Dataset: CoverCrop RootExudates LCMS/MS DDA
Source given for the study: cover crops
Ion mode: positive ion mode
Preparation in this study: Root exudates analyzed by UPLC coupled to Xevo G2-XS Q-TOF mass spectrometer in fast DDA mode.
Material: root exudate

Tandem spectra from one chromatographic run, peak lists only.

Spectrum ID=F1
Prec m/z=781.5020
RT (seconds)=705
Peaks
141.079;70
184.064;44
184.075;44
186.095;77
259.110;90
266.880;44
271.194;44
328.076;92
381.249;51
384.856;68
398.070;51
406.170;68
413.899;53
432.088;73
438.116;46
482.823;46
497.380;48
503.290;80
523.202;44
525.329;58
564.127;87
594.767;58
596.510;99
602.594;53
614.332;44
617.320;44
634.042;48
634.435;46
638.561;51
644.798;77
698.980;53
719.436;92
736.462;94
752.326;56
771.772;56
781.501;999
END

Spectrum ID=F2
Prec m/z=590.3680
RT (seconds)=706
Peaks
101.059;408
115.110;449
132.040;959
155.131;999
159.139;367
179.113;367
193.017;408
206.125;612
209.132;367
245.136;489
251.168;530
277.109;408
279.190;489
380.175;408
391.211;551
409.247;632
415.230;428
428.264;408
439.896;367
444.364;693
477.239;530
509.235;449
528.417;388
554.404;388
565.323;428
572.317;408
572.473;408
573.335;367
573.352;551
583.364;388
END

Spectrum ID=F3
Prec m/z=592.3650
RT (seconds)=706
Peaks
112.111;406
115.084;305
270.026;559
296.190;847
309.184;305
311.147;305
321.181;356
333.822;626
337.248;339
425.337;593
479.039;305
499.896;305
510.780;373
529.205;406
545.397;339
547.335;508
558.336;339
562.314;999
589.840;406
END

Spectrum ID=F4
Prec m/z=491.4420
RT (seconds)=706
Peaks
81.073;124
139.915;71
173.020;56
182.192;56
207.098;56
210.184;999
211.180;53
211.198;141
227.210;142
270.072;71
282.044;53
302.804;65
306.766;68
311.030;56
324.234;121
370.944;74
408.328;104
410.210;53
448.243;53
448.265;160
451.185;59
451.247;98
451.293;65
455.270;53
END

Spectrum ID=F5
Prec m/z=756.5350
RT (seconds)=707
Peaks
103.075;57
131.107;39
157.101;37
165.098;61
176.042;39
184.074;999
185.076;81
200.138;57
259.170;41
320.022;37
333.278;45
380.212;47
395.664;37
434.850;41
439.266;41
479.261;100
497.356;37
552.522;39
563.067;65
575.364;37
585.416;43
630.014;43
674.986;89
693.479;37
739.210;41
756.538;56
END

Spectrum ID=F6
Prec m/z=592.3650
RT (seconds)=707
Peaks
117.952;105
125.135;185
209.193;90
233.109;105
257.083;110
275.805;160
309.170;120
323.256;90
327.177;100
366.996;135
418.251;135
437.249;260
461.381;100
500.797;100
520.597;165
526.997;100
544.155;180
570.844;205
592.363;999
END

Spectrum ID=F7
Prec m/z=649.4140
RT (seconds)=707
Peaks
89.062;350
260.860;386
275.062;315
290.052;421
327.171;368
337.145;666
354.896;333
383.169;999
434.789;368
444.984;368
452.765;315
457.201;350
460.249;596
473.300;315
489.348;350
496.857;315
527.243;666
533.350;421
543.373;350
551.523;315
589.869;438
608.009;386
613.318;421
614.467;421
623.964;315
END

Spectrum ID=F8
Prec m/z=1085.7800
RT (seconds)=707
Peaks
119.036;655
403.927;999
717.363;295
809.806;442
890.797;377
917.455;328
END

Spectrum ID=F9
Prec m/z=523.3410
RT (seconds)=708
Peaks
80.952;192
83.090;216
95.089;275
170.082;150
211.096;999
240.271;275
243.100;150
248.855;166
255.063;225
268.303;175
279.098;175
284.290;175
286.321;225
289.207;175
291.076;150
300.885;183
308.297;233
313.279;566
349.054;166
381.298;200
402.032;192
419.210;150
427.350;208
483.306;200
483.340;158
506.431;150
END

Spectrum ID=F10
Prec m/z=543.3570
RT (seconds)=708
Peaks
59.051;438
89.064;219
117.091;231
175.141;588
200.973;381
259.139;323
277.216;277
280.139;208
299.086;231
302.196;219
313.063;208
329.176;208
398.960;508
420.159;219
427.214;588
472.313;208
475.181;208
543.359;999
END

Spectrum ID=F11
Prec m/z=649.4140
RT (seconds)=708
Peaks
107.973;222
159.080;488
215.150;266
233.028;211
233.150;211
244.218;200
285.197;266
312.077;222
345.014;233
349.147;355
351.061;200
376.251;200
407.216;566
413.057;422
418.119;200
453.215;211
477.264;222
506.323;511
517.340;500
551.414;277
553.482;200
587.458;200
602.497;999
605.107;200
631.424;255
END

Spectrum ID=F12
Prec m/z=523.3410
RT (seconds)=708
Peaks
103.040;349
109.108;483
115.076;300
139.096;333
145.106;566
162.068;316
174.044;316
184.894;466
210.155;349
211.092;999
211.102;349
211.115;832
212.110;316
215.184;316
225.062;300
239.241;632
244.084;300
267.098;349
267.123;333
289.138;583
296.299;333
314.268;300
359.190;433
370.312;333
394.011;383
394.219;300
421.145;433
432.080;466
436.343;400
450.327;316
477.196;300
495.218;383
502.078;549
518.482;300
END

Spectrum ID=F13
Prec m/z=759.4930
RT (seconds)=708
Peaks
184.074;136
221.081;42
257.857;50
325.277;40
349.266;79
406.334;90
414.208;73
452.415;44
508.313;40
511.907;38
538.389;38
586.303;48
633.599;38
707.447;48
710.937;38
751.242;107
759.490;999
END

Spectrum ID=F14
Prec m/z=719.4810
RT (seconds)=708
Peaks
140.069;44
179.091;71
242.926;51
311.008;105
330.060;44
424.778;117
578.508;100
578.532;192
592.875;59
620.860;44
628.707;61
650.381;73
683.312;44
684.435;49
702.325;46
707.274;49
716.795;61
719.491;999
END

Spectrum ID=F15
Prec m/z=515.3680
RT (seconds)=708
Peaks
170.017;568
188.049;545
231.033;477
238.157;409
250.171;454
260.087;704
265.105;454
291.010;500
296.180;840
329.176;568
349.092;477
353.067;999
392.935;431
394.145;636
395.179;409
395.275;431
411.329;545
431.308;794
END

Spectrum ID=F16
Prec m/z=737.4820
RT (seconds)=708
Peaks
115.113;634
163.080;442
263.247;480
368.155;423
390.286;346
439.313;346
469.708;384
502.161;346
513.896;384
534.415;845
545.280;519
567.326;365
575.495;346
589.607;365
597.490;634
598.361;346
605.231;480
616.375;999
649.911;654
654.942;346
662.390;365
679.281;346
680.438;461
686.446;346
689.431;403
695.445;384
703.392;403
713.794;500
END

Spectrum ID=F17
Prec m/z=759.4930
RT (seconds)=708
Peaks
184.084;123
265.123;55
283.261;64
284.261;41
327.278;41
457.284;57
479.191;41
507.437;48
539.485;55
576.162;93
603.638;57
705.394;57
710.942;91
723.900;112
742.735;75
759.497;999
END

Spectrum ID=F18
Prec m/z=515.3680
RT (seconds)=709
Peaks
112.118;702
152.115;648
207.135;540
224.097;702
231.073;486
252.148;999
259.127;486
270.124;567
277.236;648
303.228;513
321.244;648
327.219;486
337.200;594
362.108;675
362.154;973
433.460;594
475.299;729
479.291;810
END

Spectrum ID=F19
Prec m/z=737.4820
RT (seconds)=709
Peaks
276.819;65
287.128;54
289.115;33
311.289;43
367.283;36
367.337;34
380.241;36
422.876;61
458.283;38
472.181;38
479.410;47
553.667;34
575.490;40
590.840;38
595.183;54
598.258;36
607.253;36
610.354;38
615.059;42
634.000;98
658.910;33
678.098;33
679.522;38
737.490;999
END

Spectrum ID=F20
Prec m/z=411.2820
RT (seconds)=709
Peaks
95.089;799
107.081;483
120.084;583
121.060;366
149.052;300
175.016;300
215.175;383
222.888;300
241.117;999
263.024;399
280.190;366
284.208;433
293.076;333
294.243;316
297.034;350
299.282;450
311.146;466
314.069;333
347.301;300
371.185;450
371.200;433
371.240;399
394.351;516
END

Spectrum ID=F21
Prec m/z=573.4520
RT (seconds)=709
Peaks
99.990;90
175.117;90
193.127;75
218.143;79
236.129;278
236.143;999
238.132;68
295.120;79
320.796;75
333.836;79
345.241;87
347.237;143
379.917;71
482.263;68
489.405;71
505.228;139
514.449;109
529.030;102
534.256;83
534.334;410
535.342;68
537.325;71
540.412;147
558.239;75
END

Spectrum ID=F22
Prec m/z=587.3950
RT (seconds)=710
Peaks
89.057;44
131.068;38
158.046;89
205.083;33
210.124;73
233.081;38
256.872;42
282.275;37
307.316;42
308.171;35
308.204;64
317.137;105
325.130;31
329.168;57
331.660;44
377.361;40
441.278;38
463.159;42
475.212;101
488.263;31
508.030;40
508.116;49
513.006;35
554.877;94
576.102;33
587.401;999
END

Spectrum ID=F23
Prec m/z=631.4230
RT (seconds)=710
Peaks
117.096;322
130.037;389
205.125;305
208.893;305
245.150;474
278.810;423
312.961;305
321.073;525
362.147;305
378.025;999
403.221;339
420.267;407
451.237;305
475.274;542
483.304;322
491.279;339
520.161;305
547.262;339
550.449;610
559.290;339
587.199;423
591.317;322
591.375;305
595.297;356
595.472;356
620.824;339
END

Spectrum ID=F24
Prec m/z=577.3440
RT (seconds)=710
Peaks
109.102;326
173.096;163
229.142;171
236.905;179
240.166;179
265.112;228
265.251;155
301.097;171
302.208;171
309.163;252
348.914;195
373.132;252
374.991;163
417.068;147
439.113;163
492.394;228
525.352;179
535.374;147
537.377;187
542.384;204
560.317;252
563.590;155
567.305;147
577.338;999
END

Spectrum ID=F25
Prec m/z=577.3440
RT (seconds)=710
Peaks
98.105;657
139.906;789
217.081;605
239.129;631
243.213;683
248.875;526
251.148;500
257.159;815
271.248;683
278.941;789
291.878;500
312.922;526
316.010;683
345.134;473
388.973;710
396.193;579
450.308;579
451.887;579
460.934;473
466.278;631
473.272;605
473.409;657
537.038;473
537.266;473
538.181;526
549.395;526
559.302;999
559.340;526
560.335;683
568.351;579
571.851;867
572.582;894
END

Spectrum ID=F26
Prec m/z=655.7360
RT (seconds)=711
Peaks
89.059;52
99.116;77
161.151;92
211.106;69
226.175;52
235.160;235
279.164;115
342.799;52
400.104;109
410.448;55
415.254;95
417.265;77
480.339;57
484.853;60
511.279;55
527.948;69
543.335;63
606.469;57
609.382;80
609.397;106
655.742;999
END

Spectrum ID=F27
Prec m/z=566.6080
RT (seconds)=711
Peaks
105.072;342
118.972;246
159.139;246
167.061;301
211.130;287
253.255;246
272.173;301
284.309;246
298.343;274
363.900;274
398.816;315
437.799;274
442.794;328
443.799;274
443.811;328
458.160;383
475.297;274
475.793;999
479.308;602
502.098;328
502.247;315
521.355;287
527.195;287
533.348;287
548.339;369
550.246;342
551.293;246
END

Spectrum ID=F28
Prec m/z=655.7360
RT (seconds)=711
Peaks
108.960;63
115.079;58
133.978;108
220.155;66
227.109;92
281.175;58
308.934;50
314.931;152
331.253;53
335.192;82
336.285;47
368.206;129
406.830;47
451.750;150
472.389;66
479.270;63
479.314;53
516.816;71
562.848;58
569.250;47
571.142;47
575.418;60
579.304;50
618.005;74
655.745;999
END

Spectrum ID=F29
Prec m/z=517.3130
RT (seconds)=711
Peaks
139.080;196
147.060;207
147.068;340
150.909;235
189.059;176
200.874;225
245.138;274
247.043;342
258.818;176
266.172;303
266.258;225
280.886;225
281.047;203
281.059;706
293.212;196
326.972;196
355.062;186
372.255;205
389.210;460
415.044;205
424.978;244
427.171;342
434.952;196
436.116;176
472.995;176
476.328;264
477.164;205
477.334;205
482.352;332
482.481;450
488.311;254
489.827;284
507.702;196
517.307;999
END

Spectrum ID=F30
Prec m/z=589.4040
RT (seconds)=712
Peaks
127.157;231
164.934;182
189.125;140
261.139;154
281.300;168
283.284;175
302.141;140
309.321;140
315.146;161
322.058;210
344.428;258
388.940;286
443.750;140
456.197;168
468.311;126
505.201;154
531.413;133
549.256;566
549.394;433
555.866;126
589.409;999
END

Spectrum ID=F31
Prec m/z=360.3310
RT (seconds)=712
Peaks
88.026;493
90.980;246
108.081;337
116.054;597
121.100;415
128.987;415
146.058;311
155.038;376
163.064;688
166.827;259
174.049;246
175.063;246
188.016;467
191.098;285
193.098;259
209.171;389
215.138;311
217.080;233
217.104;506
245.041;298
248.107;999
276.167;285
301.186;298
319.275;285
342.027;233
343.268;428
END

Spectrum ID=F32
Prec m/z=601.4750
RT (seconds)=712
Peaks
133.992;325
177.117;110
193.121;136
201.110;131
243.063;110
283.840;94
292.205;392
369.144;94
372.753;99
373.347;94
387.356;157
419.254;246
421.284;173
422.807;105
440.182;120
446.983;110
502.259;94
519.247;94
543.121;99
545.347;215
562.135;94
565.226;110
565.247;105
582.715;178
585.133;256
599.847;94
601.479;999
END

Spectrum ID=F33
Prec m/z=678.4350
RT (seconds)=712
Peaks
108.975;481
239.107;711
243.942;423
273.181;557
326.244;999
333.063;730
365.978;596
379.273;538
396.109;423
409.061;403
411.836;385
429.341;346
485.904;403
547.443;673
559.154;673
582.373;385
607.878;519
624.422;423
625.294;385
649.946;461
655.415;442
660.409;346
END

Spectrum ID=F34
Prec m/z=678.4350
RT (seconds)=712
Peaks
117.091;644
175.132;709
197.114;999
250.147;644
353.947;580
400.268;838
511.364;644
593.460;580
596.031;580
596.311;580
615.427;644
616.250;580
634.352;613
634.423;580
637.148;644
637.302;999
660.436;774
END

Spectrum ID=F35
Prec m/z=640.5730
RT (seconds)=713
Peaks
211.142;17
255.235;51
283.264;999
284.258;17
284.271;35
285.259;17
303.027;10
311.288;26
311.299;16
405.835;11
444.427;11
452.705;15
480.289;10
502.557;19
578.047;35
585.358;13
630.662;15
END

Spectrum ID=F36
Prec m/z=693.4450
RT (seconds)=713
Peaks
205.088;35
252.937;39
353.934;37
395.105;52
456.915;42
469.058;34
494.289;34
513.315;34
550.429;37
552.536;34
568.310;34
593.716;40
648.686;32
650.952;40
670.733;40
682.292;64
693.450;999
END

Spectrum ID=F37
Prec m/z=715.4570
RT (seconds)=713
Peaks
180.904;23
208.135;51
239.235;30
253.149;26
263.152;24
273.259;41
273.956;37
293.892;85
323.126;24
327.204;22
345.187;22
373.223;41
375.212;22
395.234;23
409.216;22
477.115;22
491.339;41
509.022;30
531.358;34
544.986;22
547.247;28
571.192;49
572.970;39
574.503;45
575.234;30
575.500;26
575.531;22
618.448;23
619.469;26
671.334;24
675.376;24
675.400;28
698.538;22
715.466;999
END

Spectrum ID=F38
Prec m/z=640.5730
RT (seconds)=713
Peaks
255.235;81
283.263;999
284.266;108
284.279;25
311.298;60
END

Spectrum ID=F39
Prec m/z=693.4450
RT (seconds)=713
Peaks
98.963;310
103.051;310
123.085;310
177.112;517
219.072;586
221.115;345
302.020;620
310.954;999
313.065;465
317.225;310
319.013;551
347.989;362
349.791;465
349.922;327
371.036;379
373.235;327
375.206;396
377.014;345
417.268;310
467.332;413
476.112;465
486.357;310
540.252;310
549.217;345
551.500;448
575.111;327
595.475;345
606.265;517
607.373;551
611.890;448
631.170;310
666.391;465
END

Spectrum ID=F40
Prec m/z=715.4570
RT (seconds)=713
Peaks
130.050;654
132.168;280
164.004;312
167.070;545
277.818;358
281.254;312
309.250;296
320.945;312
329.203;561
337.275;312
357.172;280
363.271;280
399.355;390
427.209;312
478.941;436
494.509;732
518.489;467
546.350;436
573.465;405
574.473;483
575.494;343
575.516;999
577.336;670
591.359;280
634.969;280
637.238;327
641.354;312
641.378;327
649.310;483
653.414;280
677.284;732
678.345;296
679.484;280
END
